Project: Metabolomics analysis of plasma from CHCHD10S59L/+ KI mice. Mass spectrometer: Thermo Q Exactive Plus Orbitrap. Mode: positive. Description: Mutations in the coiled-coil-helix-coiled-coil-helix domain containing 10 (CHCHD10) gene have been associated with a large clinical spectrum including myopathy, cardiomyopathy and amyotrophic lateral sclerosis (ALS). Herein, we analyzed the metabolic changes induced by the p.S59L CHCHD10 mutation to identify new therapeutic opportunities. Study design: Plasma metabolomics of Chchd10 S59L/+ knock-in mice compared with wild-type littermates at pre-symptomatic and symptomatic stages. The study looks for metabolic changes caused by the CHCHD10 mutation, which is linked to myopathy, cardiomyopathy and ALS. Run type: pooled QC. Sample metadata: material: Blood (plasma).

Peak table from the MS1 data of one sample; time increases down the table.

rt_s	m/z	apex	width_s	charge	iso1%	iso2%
178	168.039	7.4e5	4	-	-	-
178	412.145	6.9e5	10	-	-	-
178	238.004	2.2e6	6	1	18	-
178	190.050	1.2e6	10	-	-	-
178	237.092	5.0e5	16	-	-	-
178	601.520	4.5e5	5	-	-	-
178	373.159	4.4e5	5	-	-	-
178	284.161	5.7e5	7	-	-	-
178	238.389	4.8e5	3	-	-	-
178	130.159	4.2e5	9	-	-	-
179	153.070	4.7e5	3	-	-	-
179	115.054	1.7e6	5	-	-	-
179	217.119	7.0e5	6	-	-	-
179	61.041	2.0e6	3	-	-	-
179	165.010	1.6e6	17	-	-	-
179	239.064	8.1e5	2	-	-	-
179	239.999	7.0e5	6	-	-	-
179	67.055	5.1e5	6	-	-	-
179	237.811	4.9e5	5	-	-	-
179	391.285	4.5e5	9	-	-	-
179	391.206	7.1e5	9	-	-	-
179	208.134	4.2e5	10	-	-	-
180	213.160	7.5e5	5	-	-	-
180	238.176	4.7e5	3	-	-	-
180	331.187	4.2e5	6	-	-	-
180	210.058	2.0e6	18	-	-	-
180	237.998	5.1e5	2	-	-	-
180	152.035	4.0e5	8	-	-	-
180	141.010	6.8e5	6	-	-	-
180	335.143	1.6e6	21	1	24	-
181	215.159	1.6e6	12	-	-	-
181	128.062	9.3e5	7	-	-	-
181	224.066	7.9e5	3	-	-	-
181	486.824	4.0e5	4	-	-	-
181	321.144	8.6e5	6	-	-	-
181	141.010	8.4e5	6	-	-	-
181	562.305	7.7e5	17	-	-	-
181	197.129	1.3e6	13	-	-	-
181	128.016	1.1e6	17	-	-	-
181	143.086	4.0e5	3	-	-	-
182	155.126	8.1e5	7	-	-	-
182	371.229	6.1e5	9	-	-	-
182	321.164	4.2e5	4	-	-	-
182	240.058	1.8e6	4	-	-	-
182	116.062	1.0e6	5	-	-	-
182	194.118	9.9e5	3	-	-	-
182	228.269	1.1e6	24	-	-	-
182	389.258	9.0e5	7	-	-	-
182	363.175	4.9e5	3	-	-	-
182	163.031	2.3e6	19	-	-	-
182	166.042	2.0e6	18	-	-	-
182	115.054	1.8e6	9	-	-	-
182	361.159	9.7e5	8	-	-	-
182	154.023	8.3e5	14	-	-	-
182	279.117	7.7e5	15	-	-	-
182	240.195	7.6e5	5	-	-	-
182	117.070	6.2e5	11	-	-	-
182	430.189	4.3e5	11	-	-	-
183	238.389	5.3e5	6	-	-	-
183	59.774	4.4e5	9	-	-	-
183	106.087	2.0e6	14	-	-	-
183	112.076	7.8e5	43	-	-	-
183	150.058	6.5e5	1	-	-	-
183	207.106	6.1e5	19	-	-	-
183	575.504	5.4e5	7	-	-	-
184	274.188	1.6e6	12	-	-	-
184	223.989	9.4e5	2	-	-	-
184	74.061	8.4e5	66	-	-	-
184	139.123	4.7e5	17	-	-	-
184	83.061	2.1e6	15	-	-	-
184	172.153	1.6e6	12	-	-	-
184	307.128	9.9e5	6	-	-	-
184	141.959	5.4e5	9	-	-	-
184	234.098	4.0e5	2	-	-	-
184	429.186	1.4e6	17	-	-	-
184	187.087	7.3e5	3	-	-	-
184	156.102	6.6e5	10	-	-	-
184	242.085	4.6e5	2	-	-	-
184	174.058	4.0e5	13	-	-	-
185	61.041	2.0e6	2	-	-	-
185	150.059	1.2e6	4	-	-	-
185	239.999	7.1e5	6	-	-	-
185	72.082	4.2e5	6	-	-	-
185	238.004	2.4e6	6	-	-	-
185	237.810	4.7e5	6	-	-	-
185	740.738	4.1e5	2	-	-	-
185	86.061	1.9e6	9	-	-	-
186	202.107	1.2e6	9	-	-	-
186	67.055	6.6e5	5	-	-	-
186	353.208	4.7e5	4	-	-	-
186	116.062	9.1e5	1	-	-	-
186	238.024	5.8e5	2	-	-	-
186	237.997	4.8e5	2	-	-	-
186	211.046	4.8e5	4	-	-	-
186	307.138	4.6e5	11	-	-	-
186	180.066	1.7e6	18	-	-	-
186	165.047	1.2e6	17	-	-	-
186	527.851	8.0e5	10	-	-	-
186	740.705	6.1e5	2	-	-	-
186	238.389	5.4e5	4	-	-	-
